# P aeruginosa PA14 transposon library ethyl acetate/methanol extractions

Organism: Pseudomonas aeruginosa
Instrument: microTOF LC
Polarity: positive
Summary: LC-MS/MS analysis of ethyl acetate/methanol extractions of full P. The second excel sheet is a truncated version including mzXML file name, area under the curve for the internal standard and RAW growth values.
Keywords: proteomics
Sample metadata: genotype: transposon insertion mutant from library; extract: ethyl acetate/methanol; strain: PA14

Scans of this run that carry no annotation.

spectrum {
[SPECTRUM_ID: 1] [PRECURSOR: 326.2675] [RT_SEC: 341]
m/z       intensité
184.074   100
185.085   92
172.079   37
186.091   37
159.071   32
175.073   27
187.094   23
210.968   21
255.132   20
217.076   19
}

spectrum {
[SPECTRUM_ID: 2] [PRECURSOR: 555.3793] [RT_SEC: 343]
m/z       intensité
409.291   100
357.188   64
211.133   62
239.164   33
385.222   30
169.055   26
410.291   20
407.279   16
412.207   15
358.192   13
}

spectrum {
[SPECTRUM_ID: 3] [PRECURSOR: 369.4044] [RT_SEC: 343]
m/z       intensité
324.328   100
325.329   19
142.165   4
99.117    3
311.324   3
267.271   3
159.070   3
326.335   3
318.677   3
325.092   3
}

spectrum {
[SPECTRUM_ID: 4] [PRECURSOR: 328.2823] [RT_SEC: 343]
m/z       intensité
326.249   100
159.070   21
172.077   18
273.145   16
184.076   14
326.381   13
185.085   10
261.257   9
83.085    8
171.182   8
}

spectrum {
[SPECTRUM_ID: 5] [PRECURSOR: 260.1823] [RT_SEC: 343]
m/z       intensité
175.062   100
186.060   45
176.064   34
160.077   33
174.065   32
188.074   30
244.172   25
146.075   21
189.080   20
}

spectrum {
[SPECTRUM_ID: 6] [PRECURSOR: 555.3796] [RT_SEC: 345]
m/z       intensité
409.293   100
357.190   56
211.131   48
239.164   27
187.057   17
385.222   16
410.300   15
358.195   14
313.099   11
386.221   8
}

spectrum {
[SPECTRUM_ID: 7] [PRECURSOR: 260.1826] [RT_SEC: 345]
m/z       intensité
175.062   100
188.064   33
186.055   16
187.061   15
244.175   15
147.062   14
189.080   14
214.118   14
134.061   13
203.136   12
}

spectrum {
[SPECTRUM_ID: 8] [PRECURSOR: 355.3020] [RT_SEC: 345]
m/z       intensité
172.078   100
324.331   61
325.310   49
336.276   47
353.246   47
204.100   45
186.089   44
352.264   44
85.101    42
159.078   40
}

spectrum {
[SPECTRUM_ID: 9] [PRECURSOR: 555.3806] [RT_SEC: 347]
m/z       intensité
409.293   100
357.192   66
211.135   30
385.227   25
239.164   24
187.060   18
169.050   11
411.217   10
358.189   9
451.294   9
}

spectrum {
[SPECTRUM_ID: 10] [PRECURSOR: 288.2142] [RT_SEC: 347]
m/z       intensité
175.065   100
286.182   85
186.055   43
147.071   26
187.062   23
176.071   18
146.066   14
188.069   12
162.059   8
158.059   8
}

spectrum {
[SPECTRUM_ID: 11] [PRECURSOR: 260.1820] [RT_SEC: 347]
m/z       intensité
175.058   100
159.070   97
258.150   75
188.069   64
215.117   59
245.177   59
214.128   58
149.064   54
186.065   53
176.066   49
}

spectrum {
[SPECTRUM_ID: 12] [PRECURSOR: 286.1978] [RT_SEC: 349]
m/z       intensité
186.058   100
175.067   53
146.065   13
157.051   9
158.097   8
172.087   7
176.070   7
202.088   7
224.090   7
188.076   7
}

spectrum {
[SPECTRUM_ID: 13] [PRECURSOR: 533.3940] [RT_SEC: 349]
m/z       intensité
163.151   100
153.130   77
181.160   69
199.172   44
171.141   36
135.119   26
182.166   15
97.075    10
200.178   9
107.088   8
}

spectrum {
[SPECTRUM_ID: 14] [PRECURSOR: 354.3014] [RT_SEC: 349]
m/z       intensité
159.070   100
172.080   86
173.089   63
186.087   62
352.258   62
294.367   56
228.137   39
320.159   38
339.335   31
220.110   28
}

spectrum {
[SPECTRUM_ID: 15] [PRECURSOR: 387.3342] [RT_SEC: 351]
m/z       intensité
324.328   100
325.330   38
163.153   25
153.128   12
135.120   10
81.070    7
181.164   7
95.087    6
111.111   5
93.071    4
}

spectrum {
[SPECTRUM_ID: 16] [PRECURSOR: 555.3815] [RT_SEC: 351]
m/z       intensité
409.292   100
357.190   63
211.134   36
410.294   21
385.221   15
239.165   14
358.201   12
187.059   10
169.048   7
411.302   4
}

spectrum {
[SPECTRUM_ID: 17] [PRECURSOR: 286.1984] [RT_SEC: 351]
m/z       intensité
175.064   100
186.058   89
188.074   26
200.067   21
147.063   14
146.065   12
202.086   9
176.069   8
199.096   8
216.109   7
}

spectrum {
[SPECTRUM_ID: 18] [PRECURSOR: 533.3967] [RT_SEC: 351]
m/z       intensité
153.130   100
199.169   54
181.161   52
171.140   42
163.150   40
135.119   24
154.134   13
143.109   7
164.154   6
95.087    6
}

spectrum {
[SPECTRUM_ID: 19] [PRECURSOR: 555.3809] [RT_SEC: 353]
m/z       intensité
409.290   100
357.190   77
239.163   46
211.129   43
410.300   31
385.222   28
271.188   15
258.144   14
340.321   14
354.337   13
}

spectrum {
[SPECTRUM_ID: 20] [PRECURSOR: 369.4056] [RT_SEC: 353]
m/z       intensité
324.327   100
325.330   19
326.333   7
135.111   2
299.186   2
118.970   2
140.990   2
327.337   2
269.176   2
324.196   2
}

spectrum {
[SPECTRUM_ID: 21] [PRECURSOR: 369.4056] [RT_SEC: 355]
m/z       intensité
324.328   100
325.331   21
267.266   3
282.792   3
95.090    3
128.107   2
326.328   2
151.149   2
130.055   2
185.140   2
}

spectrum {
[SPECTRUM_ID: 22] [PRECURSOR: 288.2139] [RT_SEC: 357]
m/z       intensité
175.064   100
286.183   85
188.073   34
186.060   34
176.074   24
174.057   21
146.064   17
189.078   14
147.070   13
202.084   10
}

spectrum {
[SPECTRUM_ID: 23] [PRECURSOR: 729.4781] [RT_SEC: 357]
m/z       intensité
685.439   100
315.106   89
437.326   74
686.445   63
687.434   29
438.334   28
531.280   28
363.029   23
307.123   23
476.440   22
}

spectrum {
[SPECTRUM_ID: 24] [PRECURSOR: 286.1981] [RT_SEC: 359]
m/z       intensité
175.065   100
186.058   68
174.059   23
188.074   22
187.062   16
200.074   15
146.064   12
147.057   10
176.078   8
202.082   8
}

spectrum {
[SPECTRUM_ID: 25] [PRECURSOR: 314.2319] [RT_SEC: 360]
m/z       intensité
175.064   100
159.090   75
163.156   52
155.140   50
188.060   48
146.052   47
147.080   45
293.176   45
201.080   42
228.193   42
}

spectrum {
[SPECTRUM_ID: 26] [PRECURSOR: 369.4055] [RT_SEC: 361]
m/z       intensité
324.329   100
325.334   22
267.267   4
71.091    4
200.087   3
95.086    3
326.337   2
327.234   2
151.149   2
326.044   2
}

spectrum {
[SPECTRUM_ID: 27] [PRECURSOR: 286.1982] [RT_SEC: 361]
m/z       intensité
186.059   100
175.067   93
188.073   87
174.056   26
200.073   16
201.083   16
176.070   16
202.090   12
130.063   11
163.148   10
}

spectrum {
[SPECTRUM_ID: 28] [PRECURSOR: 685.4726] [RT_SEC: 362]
m/z       intensité
353.271   100
354.276   53
197.069   14
663.454   14
604.289   13
355.263   11
608.369   11
363.175   10
671.243   10
496.288   10
}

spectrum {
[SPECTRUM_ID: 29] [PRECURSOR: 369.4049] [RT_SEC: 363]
m/z       intensité
324.328   100
325.332   14
338.337   5
201.161   4
350.127   3
}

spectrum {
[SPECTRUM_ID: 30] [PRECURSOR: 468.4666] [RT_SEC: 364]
m/z       intensité
368.354   100
311.296   55
102.091   13
328.318   12
369.366   11
390.049   9
312.301   8
85.066    6
123.121   5
394.373   5
}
